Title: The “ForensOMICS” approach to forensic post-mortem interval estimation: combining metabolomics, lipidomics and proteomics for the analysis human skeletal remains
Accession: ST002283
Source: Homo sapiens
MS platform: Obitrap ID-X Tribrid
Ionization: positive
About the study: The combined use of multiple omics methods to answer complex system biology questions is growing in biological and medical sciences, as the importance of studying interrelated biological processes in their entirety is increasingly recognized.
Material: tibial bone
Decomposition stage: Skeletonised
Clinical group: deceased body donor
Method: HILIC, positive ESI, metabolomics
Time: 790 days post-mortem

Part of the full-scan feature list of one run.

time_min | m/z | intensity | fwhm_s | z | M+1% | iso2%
3.56 | 318.2124 | 4.2e4 | 6 | - | - | -
3.57 | 295.1366 | 2.4e5 | 7 | - | - | -
3.57 | 116.1065 | 2.1e5 | 5 | - | - | -
3.57 | 229.1649 | 6.6e4 | 5 | - | - | -
3.57 | 138.0908 | 6.6e4 | 6 | - | - | -
3.57 | 946.1494 | 6.4e4 | 4 | - | - | -
3.57 | 965.7142 | 5.4e4 | 31 | - | - | -
3.57 | 179.9694 | 4.6e4 | 4 | - | - | -
3.57 | 399.2229 | 4.1e4 | 12 | - | - | -
3.57 | 539.7164 | 4.0e4 | 17 | - | - | -
3.58 | 173.4598 | 1.7e5 | 5 | - | - | -
3.58 | 187.0569 | 1.4e5 | 6 | - | - | -
3.58 | 923.6351 | 5.7e4 | 42 | - | - | -
3.58 | 690.9942 | 5.6e4 | 13 | - | - | -
3.58 | 158.1533 | 4.5e4 | 9 | - | - | -
3.58 | 713.0073 | 4.5e4 | 8 | - | - | -
3.58 | 157.0965 | 4.4e4 | 9 | - | - | -
3.58 | 735.0202 | 4.4e4 | 25 | - | - | -
3.58 | 166.1332 | 4.2e4 | 3 | - | - | -
3.58 | 653.4114 | 4.1e4 | 16 | - | - | -
3.58 | 259.0484 | 4.1e4 | 3 | - | - | -
3.60 | 174.1230 | 1.6e5 | 5 | - | - | -
3.60 | 192.1236 | 4.6e4 | 3 | - | - | -
3.60 | 358.2073 | 4.2e4 | 15 | - | - | -
3.61 | 458.2234 | 4.7e4 | 7 | - | - | -
3.61 | 341.1808 | 3.9e4 | 10 | - | - | -
3.62 | 237.0836 | 1.6e5 | 5 | - | - | -
3.62 | 215.1017 | 1.6e5 | 5 | - | - | -
3.62 | 583.0736 | 7.7e4 | 13 | - | - | -
3.62 | 150.0577 | 5.4e4 | 5 | - | - | -
3.62 | 451.1789 | 4.7e4 | 3 | - | - | -
3.63 | 229.1174 | 1.6e5 | 5 | - | - | -
3.63 | 251.0992 | 1.5e5 | 5 | - | - | -
3.63 | 281.1234 | 1.5e5 | 5 | - | - | -
3.63 | 186.0753 | 1.2e5 | 7 | - | - | -
3.63 | 197.0913 | 7.1e4 | 6 | - | - | -
3.63 | 169.0965 | 5.8e4 | 7 | - | - | -
3.63 | 321.1156 | 4.8e4 | 3 | - | - | -
3.63 | 236.1008 | 4.5e4 | 5 | - | - | -
3.63 | 183.1121 | 4.5e4 | 7 | - | - | -
3.63 | 465.1943 | 4.3e4 | 5 | - | - | -
3.63 | 373.1712 | 4.1e4 | 7 | - | - | -
3.63 | 225.0838 | 4.0e4 | 8 | - | - | -
3.64 | 357.2236 | 6.2e4 | 10 | - | - | -
3.65 | 524.3136 | 2.9e5 | 6 | 1 | 34 | -
3.65 | 513.8161 | 1.1e5 | 5 | - | - | -
3.65 | 289.1860 | 7.4e4 | 6 | - | - | -
3.65 | 140.0700 | 6.6e4 | 10 | - | - | -
3.65 | 112.0752 | 4.1e4 | 6 | - | - | -
3.66 | 226.0677 | 1.6e5 | 6 | - | - | -
3.66 | 299.1703 | 1.5e5 | 6 | - | - | -
3.66 | 173.4621 | 1.3e5 | 4 | - | - | -
3.66 | 213.1225 | 1.2e5 | 6 | - | - | -
3.66 | 321.1522 | 1.1e5 | 7 | - | - | -
3.66 | 268.1281 | 1.0e5 | 8 | - | - | -
3.66 | 539.3826 | 8.4e4 | 3 | - | - | -
3.66 | 172.0961 | 5.4e4 | 5 | - | - | -
3.66 | 281.1597 | 4.7e4 | 5 | - | - | -
3.66 | 564.0700 | 4.6e4 | 12 | - | - | -
3.66 | 797.9968 | 4.4e4 | 5 | - | - | -
3.66 | 757.0335 | 4.1e4 | 9 | - | - | -
3.67 | 188.1274 | 1.1e5 | 6 | - | - | -
3.67 | 290.1101 | 9.0e4 | 5 | - | - | -
3.67 | 197.1276 | 4.6e4 | 8 | - | - | -
3.68 | 573.8483 | 8.9e4 | 5 | - | - | -
3.68 | 225.1225 | 8.0e4 | 6 | - | - | -
3.69 | 393.2090 | 4.0e4 | 7 | - | - | -
3.70 | 300.1543 | 2.2e5 | 6 | 1 | 12 | -
3.70 | 322.1364 | 1.4e5 | 7 | - | - | -
3.70 | 285.1547 | 1.1e5 | 6 | - | - | -
3.70 | 307.1366 | 7.1e4 | 6 | - | - | -
3.70 | 359.1918 | 4.3e4 | 5 | - | - | -
3.71 | 217.1539 | 8.3e4 | 5 | - | - | -
3.71 | 377.3257 | 5.1e4 | 59 | - | - | -
3.72 | 169.1329 | 8.5e4 | 8 | - | - | -
3.73 | 141.0653 | 2.0e5 | 5 | - | - | -
3.73 | 244.1283 | 8.2e4 | 6 | - | - | -
3.73 | 254.1122 | 7.4e4 | 8 | - | - | -
3.73 | 144.0802 | 4.9e4 | 5 | - | - | -
3.73 | 583.7427 | 4.7e4 | 15 | - | - | -
3.74 | 114.1021 | 1.7e5 | 5 | - | - | -
3.74 | 252.0946 | 1.2e5 | 5 | - | - | -
3.74 | 308.1207 | 1.0e5 | 4 | - | - | -
3.74 | 128.0701 | 7.9e4 | 5 | - | - | -
3.74 | 240.1334 | 7.4e4 | 9 | - | - | -
3.74 | 524.7069 | 6.6e4 | 31 | 3 | 65 | -
3.74 | 175.1199 | 5.3e4 | 4 | - | - | -
3.74 | 385.2077 | 5.0e4 | 7 | - | - | -
3.74 | 167.0782 | 4.9e4 | 4 | - | - | -
3.74 | 262.1152 | 4.8e4 | 9 | - | - | -
3.74 | 310.1368 | 4.5e4 | 6 | - | - | -
3.74 | 539.7167 | 4.5e4 | 25 | - | - | -
3.75 | 949.7194 | 1.1e5 | 4 | - | - | -
3.75 | 800.0563 | 1.1e5 | 6 | 1 | 28 | -
3.75 | 778.5448 | 1.0e5 | 21 | - | - | -
3.75 | 596.5076 | 9.9e4 | 6 | - | - | -
3.75 | 568.4765 | 6.1e4 | 29 | - | - | -
3.75 | 822.5705 | 5.9e4 | 5 | - | - | -
3.75 | 115.0748 | 5.7e4 | 6 | - | - | -
3.75 | 512.4142 | 5.7e4 | 6 | - | - | -
3.75 | 286.1388 | 5.7e4 | 6 | - | - | -
3.75 | 305.1560 | 5.7e4 | 10 | - | - | -
3.75 | 349.1826 | 5.5e4 | 10 | - | - | -
3.75 | 550.9187 | 5.2e4 | 9 | - | - | -
3.75 | 464.4297 | 4.8e4 | 61 | - | - | -
3.75 | 651.7883 | 4.7e4 | 3 | - | - | -
3.75 | 902.6240 | 4.0e4 | 3 | - | - | -
3.75 | 223.1068 | 4.0e4 | 11 | - | - | -
3.76 | 242.1126 | 1.0e5 | 29 | - | - | -
3.76 | 134.0959 | 6.1e4 | 5 | - | - | -
3.76 | 612.7588 | 4.8e4 | 21 | - | - | -
3.77 | 105.0694 | 1.3e5 | 4 | - | - | -
3.77 | 135.0911 | 1.1e5 | 5 | - | - | -
3.77 | 249.0837 | 6.9e4 | 7 | - | - | -
3.77 | 122.0959 | 6.4e4 | 5 | - | - | -
3.77 | 336.1521 | 5.4e4 | 5 | - | - | -
3.77 | 273.0448 | 5.2e4 | 5 | - | - | -
3.77 | 238.1176 | 4.6e4 | 8 | - | - | -
3.78 | 386.2384 | 6.6e4 | 5 | - | - | -
3.78 | 688.4331 | 6.2e4 | 2 | - | - | -
3.78 | 279.1054 | 6.0e4 | 3 | - | - | -
3.78 | 848.5128 | 5.5e4 | 11 | - | - | -
3.78 | 666.1290 | 4.8e4 | 34 | - | - | -
3.78 | 644.4066 | 4.4e4 | 14 | - | - | -
3.78 | 251.0630 | 4.3e4 | 3 | - | - | -
3.80 | 173.4623 | 7.2e4 | 9 | - | - | -
3.80 | 355.1603 | 4.2e4 | 6 | - | - | -
3.81 | 220.0607 | 9.5e4 | 4 | - | - | -
3.81 | 578.7447 | 5.0e4 | 7 | - | - | -
3.81 | 297.2413 | 4.5e4 | 30 | - | - | -
3.81 | 453.7838 | 4.1e4 | 6 | - | - | -
3.81 | 279.2308 | 3.9e4 | 22 | - | - | -
3.81 | 289.2362 | 3.9e4 | 14 | - | - | -
3.83 | 166.0969 | 2.0e5 | 5 | - | - | -
3.83 | 186.1230 | 1.2e5 | 5 | - | - | -
3.83 | 227.1018 | 5.4e4 | 11 | - | - | -
3.83 | 494.3180 | 4.8e4 | 9 | - | - | -
3.85 | 879.6088 | 1.1e5 | 5 | - | - | -
3.85 | 598.0836 | 5.6e4 | 19 | - | - | -
3.85 | 594.9448 | 5.4e4 | 47 | - | - | -
3.85 | 924.1367 | 5.4e4 | 9 | - | - | -
3.85 | 525.0413 | 5.2e4 | 3 | - | - | -
3.85 | 519.0408 | 4.7e4 | 22 | - | - | -
3.85 | 902.6246 | 4.4e4 | 13 | - | - | -
3.85 | 637.1123 | 4.2e4 | 9 | - | - | -
3.85 | 381.1760 | 4.2e4 | 10 | - | - | -
3.86 | 392.1899 | 2.6e5 | 9 | - | - | -
3.86 | 535.9002 | 1.7e5 | 46 | - | - | -
3.86 | 528.4046 | 1.1e5 | 5 | - | - | -
3.86 | 185.0914 | 1.1e5 | 10 | - | - | -
3.86 | 534.3861 | 7.5e4 | 20 | - | - | -
3.86 | 514.3887 | 5.2e4 | 12 | - | - | -
3.86 | 411.2230 | 4.9e4 | 18 | - | - | -
3.86 | 178.1220 | 4.7e4 | 14 | - | - | -
3.86 | 214.1178 | 4.4e4 | 16 | - | - | -
3.86 | 123.0912 | 4.2e4 | 5 | - | - | -
3.86 | 511.8273 | 4.1e4 | 8 | - | - | -
3.86 | 242.1491 | 3.9e4 | 7 | - | - | -
3.86 | 651.7872 | 3.9e4 | 3 | - | - | -
3.87 | 370.2079 | 1.9e5 | 7 | - | - | -
3.87 | 857.5958 | 1.4e5 | 13 | - | - | -
3.87 | 506.2592 | 1.2e5 | 5 | 1 | 45 | -
3.87 | 469.3597 | 8.1e4 | 5 | 2 | 59 | -
3.87 | 142.0969 | 7.5e4 | 6 | - | - | -
3.87 | 144.1014 | 7.0e4 | 5 | - | - | -
3.87 | 204.1587 | 6.4e4 | 4 | - | - | -
3.87 | 343.1968 | 4.8e4 | 9 | - | - | -
3.87 | 745.5842 | 4.1e4 | 23 | - | - | -
3.87 | 822.5713 | 4.1e4 | 4 | - | - | -
3.88 | 125.1068 | 2.3e5 | 2 | - | - | -
3.88 | 270.1438 | 7.6e4 | 7 | - | - | -
3.89 | 309.1523 | 7.8e4 | 6 | - | - | -
3.89 | 243.1330 | 5.0e4 | 6 | - | - | -
3.90 | 287.1703 | 4.9e4 | 7 | - | - | -
3.91 | 226.1178 | 2.4e5 | 11 | 1 | 13 | -
3.91 | 244.1282 | 1.7e5 | 6 | - | - | -
3.91 | 113.1068 | 7.1e4 | 7 | - | - | -
3.91 | 157.0966 | 5.8e4 | 5 | - | - | -
3.91 | 304.1279 | 4.2e4 | 3 | - | - | -
3.92 | 146.1169 | 2.4e5 | 3 | - | - | -
3.92 | 183.0757 | 2.0e5 | 5 | - | - | -
3.92 | 200.1022 | 1.9e5 | 5 | - | - | -
3.92 | 734.5190 | 1.6e5 | 9 | - | - | -
3.92 | 209.0913 | 1.5e5 | 5 | - | - | -
3.92 | 182.0917 | 1.0e5 | 5 | - | - | -
3.92 | 444.2442 | 8.9e4 | 6 | - | - | -
3.92 | 597.7490 | 8.1e4 | 5 | - | - | -
3.92 | 259.1391 | 8.0e4 | 7 | - | - | -
3.92 | 155.0809 | 7.4e4 | 5 | - | - | -
3.92 | 343.1367 | 7.0e4 | 4 | - | - | -
3.92 | 837.0877 | 5.0e4 | 10 | - | - | -
3.92 | 393.1935 | 4.9e4 | 10 | - | - | -
3.92 | 708.5094 | 4.9e4 | 10 | - | - | -
3.92 | 477.2419 | 4.9e4 | 6 | - | - | -
3.92 | 760.4608 | 4.5e4 | 38 | - | - | -
3.92 | 371.1918 | 4.3e4 | 8 | - | - | -
3.92 | 582.3694 | 3.9e4 | 7 | - | - | -
3.93 | 457.2395 | 1.6e5 | 4 | - | - | -
3.93 | 245.0945 | 7.7e4 | 3 | - | - | -
3.93 | 244.1534 | 7.4e4 | 5 | - | - | -
3.93 | 248.0997 | 5.5e4 | 5 | - | - | -
3.93 | 567.6937 | 4.9e4 | 14 | - | - | -
3.93 | 238.0580 | 4.5e4 | 5 | - | - | -
3.93 | 274.1388 | 3.9e4 | 5 | - | - | -
3.94 | 712.5058 | 1.6e5 | 10 | - | - | -
3.94 | 523.3339 | 1.4e5 | 8 | - | - | -
3.94 | 493.9835 | 1.2e5 | 8 | - | - | -
3.94 | 378.1763 | 1.2e5 | 6 | - | - | -
3.94 | 255.1119 | 1.2e5 | 5 | - | - | -
3.94 | 229.1174 | 1.0e5 | 12 | - | - | -
3.94 | 861.6665 | 1.0e5 | 10 | - | - | -
3.94 | 256.1282 | 8.7e4 | 7 | - | - | -
3.94 | 797.9961 | 8.1e4 | 17 | - | - | -
3.94 | 722.5072 | 7.1e4 | 18 | - | - | -
3.94 | 296.1211 | 6.9e4 | 13 | - | - | -
3.94 | 822.5696 | 6.6e4 | 6 | - | - | -
3.94 | 866.0951 | 6.2e4 | 28 | - | - | -
3.94 | 735.0207 | 5.8e4 | 9 | - | - | -
3.94 | 710.4463 | 5.6e4 | 24 | - | - | -
3.94 | 284.1230 | 5.4e4 | 5 | - | - | -
3.94 | 946.1497 | 5.3e4 | 10 | - | - | -
3.94 | 356.1919 | 5.3e4 | 6 | - | - | -
3.94 | 665.7942 | 5.2e4 | 8 | - | - | -
3.94 | 433.2053 | 5.2e4 | 4 | - | - | -
3.94 | 624.9547 | 5.0e4 | 18 | - | - | -
3.94 | 641.5373 | 4.4e4 | 50 | - | - | -
3.94 | 569.0669 | 4.2e4 | 18 | - | - | -
3.94 | 254.1114 | 4.2e4 | 11 | - | - | -
3.94 | 414.3207 | 4.1e4 | 14 | - | - | -
3.95 | 366.1743 | 2.6e5 | 6 | 1 | 20 | -
3.95 | 344.1919 | 1.2e5 | 6 | - | - | -
3.96 | 418.1691 | 5.5e4 | 4 | - | - | -
3.96 | 191.9708 | 4.5e4 | 5 | - | - | -
3.97 | 327.1652 | 3.0e5 | 6 | 1 | 17 | -
3.97 | 161.1067 | 1.5e5 | 5 | - | - | -
3.97 | 251.0993 | 1.5e5 | 10 | - | - | -
3.97 | 250.1153 | 1.1e5 | 6 | - | - | -
3.97 | 298.1386 | 9.1e4 | 6 | - | - | -
3.97 | 365.1426 | 8.1e4 | 5 | - | - | -
3.97 | 300.1907 | 8.1e4 | 5 | - | - | -
3.97 | 203.0396 | 8.0e4 | 6 | - | - | -
3.97 | 113.0705 | 7.2e4 | 5 | - | - | -
3.97 | 353.1810 | 7.1e4 | 21 | - | - | -
3.97 | 320.1206 | 6.2e4 | 6 | - | - | -
3.97 | 436.2157 | 6.1e4 | 5 | - | - | -
3.97 | 337.1471 | 5.3e4 | 8 | - | - | -
3.97 | 228.1586 | 5.2e4 | 7 | - | - | -
3.97 | 280.1260 | 5.2e4 | 7 | - | - | -
3.97 | 121.0391 | 5.1e4 | 4 | - | - | -
3.97 | 363.1635 | 5.0e4 | 5 | - | - | -
3.97 | 286.1864 | 4.3e4 | 4 | - | - | -
3.97 | 211.1069 | 4.2e4 | 9 | - | - | -
3.98 | 185.1389 | 2.8e5 | 4 | - | - | -
3.98 | 228.1334 | 1.7e5 | 6 | - | - | -
3.98 | 140.0523 | 1.2e5 | 5 | - | - | -
3.99 | 304.2987 | 1.7e5 | 9 | - | - | -
3.99 | 396.2234 | 1.2e5 | 6 | - | - | -
3.99 | 843.5792 | 1.0e5 | 2 | - | - | -
3.99 | 305.1559 | 1.0e5 | 3 | - | - | -
3.99 | 178.1080 | 8.4e4 | 5 | - | - | -
3.99 | 418.2054 | 7.7e4 | 5 | - | - | -
3.99 | 533.8406 | 6.7e4 | 3 | - | - | -
3.99 | 666.4676 | 6.5e4 | 10 | - | - | -
3.99 | 815.0738 | 6.4e4 | 8 | - | - | -
3.99 | 295.1366 | 6.2e4 | 5 | - | - | -
3.99 | 841.5212 | 6.1e4 | 23 | 2 | 126 | -
3.99 | 887.6065 | 5.6e4 | 24 | - | - | -
3.99 | 240.1335 | 5.6e4 | 5 | - | - | -
3.99 | 754.4724 | 5.2e4 | 17 | - | - | -
3.99 | 611.0516 | 4.9e4 | 15 | 3 | 164 | -
3.99 | 199.1070 | 4.6e4 | 16 | - | - | -
3.99 | 602.9422 | 4.1e4 | 11 | - | - | -
4.00 | 266.1102 | 2.4e5 | 5 | 1 | 10 | -
4.00 | 103.1054 | 1.8e5 | 2 | - | - | -
4.00 | 640.5337 | 1.1e5 | 9 | - | - | -
4.00 | 549.0607 | 9.4e4 | 7 | - | - | -
4.00 | 773.6152 | 7.8e4 | 5 | - | - | -
4.00 | 784.4877 | 5.6e4 | 5 | - | - | -
4.00 | 609.3851 | 5.2e4 | 21 | - | - | -
4.00 | 273.1547 | 5.1e4 | 4 | - | - | -
4.00 | 343.1604 | 4.9e4 | 6 | - | - | -
4.00 | 612.4248 | 4.4e4 | 17 | - | - | -
4.00 | 625.7267 | 4.4e4 | 13 | - | - | -
4.00 | 188.0699 | 4.1e4 | 5 | - | - | -
4.00 | 701.5580 | 4.0e4 | 6 | - | - | -
4.01 | 173.4601 | 2.4e5 | 3 | - | - | -
4.01 | 624.4538 | 1.7e5 | 5 | - | - | -
4.01 | 349.1825 | 1.4e5 | 3 | - | - | -
4.01 | 226.0678 | 1.3e5 | 5 | - | - | -
4.01 | 821.5677 | 1.2e5 | 5 | - | - | -
4.01 | 393.2092 | 9.5e4 | 6 | - | - | -
4.01 | 656.5289 | 8.8e4 | 9 | 1 | 26 | -
4.01 | 341.1811 | 6.3e4 | 8 | - | - | -
4.01 | 729.5895 | 6.2e4 | 12 | - | - | -
4.01 | 437.2350 | 6.2e4 | 6 | - | - | -
4.01 | 550.9191 | 5.9e4 | 14 | - | - | -
4.01 | 892.5393 | 5.0e4 | 8 | - | - | -
4.01 | 945.6478 | 5.0e4 | 14 | - | - | -
4.01 | 181.0964 | 4.9e4 | 10 | - | - | -
4.01 | 622.3941 | 4.9e4 | 25 | - | - | -
4.01 | 584.4713 | 4.6e4 | 11 | - | - | -
4.01 | 429.2446 | 4.4e4 | 6 | - | - | -
4.01 | 252.0945 | 3.9e4 | 3 | - | - | -
4.01 | 131.0809 | 6.3e4 | 5 | - | - | -
4.02 | 464.2977 | 5.4e4 | 5 | - | - | -
4.03 | 280.0893 | 2.1e5 | 5 | - | - | -
4.03 | 103.0991 | 1.9e5 | 4 | - | - | -
4.03 | 764.5460 | 9.2e4 | 4 | 1 | 54 | -
4.03 | 597.7495 | 9.0e4 | 3 | - | - | -
4.03 | 382.2078 | 6.1e4 | 6 | - | - | -
4.03 | 241.0963 | 5.9e4 | 5 | - | - | -
4.03 | 578.7454 | 4.1e4 | 6 | - | - | -
4.04 | 258.1075 | 1.8e5 | 4 | - | - | -
4.04 | 187.1256 | 7.3e4 | 3 | - | - | -
4.04 | 216.0971 | 5.6e4 | 5 | - | - | -
4.04 | 219.1120 | 5.6e4 | 4 | - | - | -
4.04 | 133.0854 | 5.1e4 | 23 | - | - | -
4.04 | 328.2655 | 5.0e4 | 78 | - | - | -
4.05 | 173.4612 | 1.9e5 | 3 | - | - | -
4.07 | 118.0857 | 2.1e5 | 3 | - | - | -
4.08 | 203.1383 | 2.8e5 | 7 | 1 | 11 | -
4.08 | 596.3761 | 8.6e4 | 10 | - | - | -
4.08 | 583.4081 | 8.5e4 | 10 | - | - | -
4.08 | 120.0803 | 8.1e4 | 5 | - | - | -
4.08 | 612.5023 | 8.0e4 | 24 | - | - | -
4.08 | 274.1387 | 5.2e4 | 7 | - | - | -
4.09 | 158.0242 | 2.7e5 | 4 | - | - | -
4.09 | 160.6829 | 7.1e4 | 4 | - | - | -
4.09 | 651.1192 | 6.7e4 | 16 | - | - | -
4.09 | 119.0157 | 5.9e4 | 6 | - | - | -
4.09 | 555.3121 | 5.9e4 | 15 | - | - | -
4.09 | 842.0232 | 4.1e4 | 4 | - | - | -
4.10 | 161.1141 | 2.3e5 | 6 | - | - | -
4.10 | 143.0809 | 1.4e5 | 5 | - | - | -
4.10 | 141.1129 | 7.9e4 | 4 | - | - | -
4.10 | 213.1015 | 5.0e4 | 6 | - | - | -
4.11 | 160.6799 | 2.1e5 | 4 | - | - | -
4.12 | 159.5381 | 2.0e5 | 4 | - | - | -
4.13 | 822.5530 | 8.4e4 | 4 | - | - | -
4.13 | 508.9924 | 6.7e4 | 3 | - | - | -
4.13 | 627.1000 | 5.5e4 | 5 | - | - | -
4.13 | 494.3177 | 5.3e4 | 13 | - | - | -
4.13 | 612.4250 | 5.2e4 | 6 | - | - | -
4.13 | 564.0700 | 5.0e4 | 18 | - | - | -
4.14 | 144.1126 | 1.6e5 | 4 | - | - | -
4.14 | 112.0864 | 1.4e5 | 5 | - | - | -
4.14 | 538.0094 | 1.2e5 | 10 | - | - | -
4.14 | 945.6503 | 5.4e4 | 5 | - | - | -
4.15 | 598.0835 | 6.5e4 | 7 | - | - | -
4.16 | 233.1569 | 1.2e5 | 8 | - | - | -
4.16 | 533.3388 | 1.1e5 | 19 | - | - | -
4.16 | 384.2235 | 8.8e4 | 5 | - | - | -
4.16 | 155.1173 | 8.2e4 | 6 | - | - | -
4.16 | 208.1185 | 7.9e4 | 5 | - | - | -
4.16 | 424.2183 | 7.3e4 | 7 | - | - | -
4.16 | 363.1651 | 7.3e4 | 7 | - | - | -
4.16 | 902.6254 | 6.6e4 | 4 | - | - | -
4.16 | 170.0917 | 6.2e4 | 7 | - | - | -
4.16 | 892.5389 | 5.6e4 | 5 | - | - | -
4.16 | 626.0610 | 5.4e4 | 3 | - | - | -
4.16 | 469.8613 | 5.2e4 | 11 | - | - | -
4.16 | 798.4991 | 5.1e4 | 4 | - | - | -
4.16 | 346.1389 | 5.1e4 | 9 | - | - | -
4.16 | 848.5123 | 5.0e4 | 16 | - | - | -
4.16 | 885.5452 | 4.7e4 | 6 | - | - | -
4.16 | 252.1332 | 4.6e4 | 3 | - | - | -
4.16 | 665.7951 | 4.3e4 | 5 | - | - | -
4.16 | 479.6420 | 4.3e4 | 3 | - | - | -
4.16 | 125.1068 | 4.0e4 | 7 | - | - | -
4.16 | 350.3256 | 4.0e4 | 16 | - | - | -
4.17 | 116.0813 | 5.9e4 | 5 | - | - | -
4.18 | 292.1260 | 2.9e5 | 7 | - | - | -
4.19 | 328.1964 | 8.4e4 | 6 | - | - | -
4.19 | 624.9550 | 5.5e4 | 10 | - | - | -
4.19 | 125.0704 | 4.7e4 | 7 | - | - | -
4.19 | 282.1437 | 4.4e4 | 19 | - | - | -
4.19 | 133.0312 | 2.0e5 | 5 | - | - | -
4.19 | 592.7523 | 1.4e5 | 8 | - | - | -
4.19 | 385.2077 | 1.2e5 | 3 | - | - | -
4.19 | 200.1638 | 1.0e5 | 5 | - | - | -
4.19 | 464.2982 | 9.1e4 | 5 | 3 | 52 | -
4.19 | 637.1128 | 8.7e4 | 4 | - | - | -
4.19 | 582.3692 | 8.2e4 | 3 | - | - | -
4.19 | 385.1477 | 7.1e4 | 6 | - | - | -
4.19 | 328.2653 | 6.7e4 | 6 | - | - | -
4.19 | 594.9445 | 6.6e4 | 11 | - | - | -
4.19 | 295.2256 | 5.9e4 | 10 | - | - | -
4.19 | 887.6057 | 5.8e4 | 7 | - | - | -
4.19 | 279.1578 | 5.7e4 | 6 | - | - | -
4.19 | 184.9849 | 5.2e4 | 42 | - | - | -
4.19 | 204.0857 | 5.1e4 | 5 | - | - | -
4.21 | 326.3770 | 2.7e5 | 21 | - | - | -
4.21 | 992.7421 | 2.5e5 | 3 | - | - | -
4.21 | 904.6895 | 2.5e5 | 18 | - | - | -
4.21 | 770.5473 | 2.4e5 | 37 | - | - | -
4.21 | 860.6636 | 2.4e5 | 22 | - | - | -
4.21 | 300.1543 | 2.3e5 | 12 | - | - | -
4.21 | 327.2003 | 2.3e5 | 3 | - | - | -
4.21 | 304.2987 | 2.3e5 | 13 | - | - | -
4.21 | 753.4691 | 1.9e5 | 3 | - | - | -
